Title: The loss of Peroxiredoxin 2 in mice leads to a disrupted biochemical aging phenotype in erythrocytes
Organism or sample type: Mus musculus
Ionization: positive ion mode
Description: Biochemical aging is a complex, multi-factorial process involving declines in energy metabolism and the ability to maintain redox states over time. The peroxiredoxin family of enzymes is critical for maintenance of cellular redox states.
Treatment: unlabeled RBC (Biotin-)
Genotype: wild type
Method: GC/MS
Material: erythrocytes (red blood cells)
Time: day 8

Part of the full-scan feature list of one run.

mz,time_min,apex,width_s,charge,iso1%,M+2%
221.2,12.89,9.9e4,1,-,-,-
95.2,12.89,6.5e4,2,-,-,-
206.7,12.90,1.3e5,2,-,-,-
193.2,12.90,7.1e4,6,-,-,-
355.1,12.93,7.5e4,2,-,-,-
206.3,12.93,1.3e5,1,-,-,-
77.0,12.95,8.1e4,2,-,-,-
192.9,12.95,8.9e4,3,-,-,-
206.1,12.96,6.4e4,1,-,-,-
191.0,12.96,9.3e4,3,-,-,-
57.2,12.97,8.6e4,1,-,-,-
69.1,12.97,6.4e4,3,-,-,-
281.1,12.98,1.6e5,12,-,-,-
204.3,12.98,6.7e4,3,-,-,-
146.3,12.98,7.3e4,2,-,-,-
325.1,12.99,6.2e4,1,-,-,-
76.9,13.00,6.9e4,3,-,-,-
299.1,13.02,1.1e5,2,-,-,-
96.1,13.02,8.4e4,3,-,-,-
72.6,13.03,2.7e5,1,-,-,-
265.1,13.03,6.2e4,2,-,-,-
279.4,13.04,6.3e4,2,-,-,-
206.4,13.05,1.5e5,1,-,-,-
282.1,13.05,8.2e4,2,-,-,-
280.6,13.06,7.4e4,2,-,-,-
77.1,13.07,9.8e4,2,-,-,-
147.9,13.07,8.6e4,1,-,-,-
89.3,13.07,7.0e4,1,-,-,-
81.1,13.07,6.5e4,1,-,-,-
105.1,13.07,2.4e5,1,-,-,-
104.1,13.07,2.1e5,1,-,-,-
331.4,13.07,2.0e5,1,-,-,-
71.1,13.07,2.0e5,1,-,-,-
56.1,13.07,1.5e5,1,-,-,-
90.2,13.07,1.5e5,2,-,-,-
69.1,13.07,1.2e5,2,-,-,-
119.2,13.07,1.1e5,1,-,-,-
191.1,13.07,1.1e5,4,-,-,-
134.2,13.07,1.0e5,1,-,-,-
76.7,13.07,1.0e5,3,-,-,-
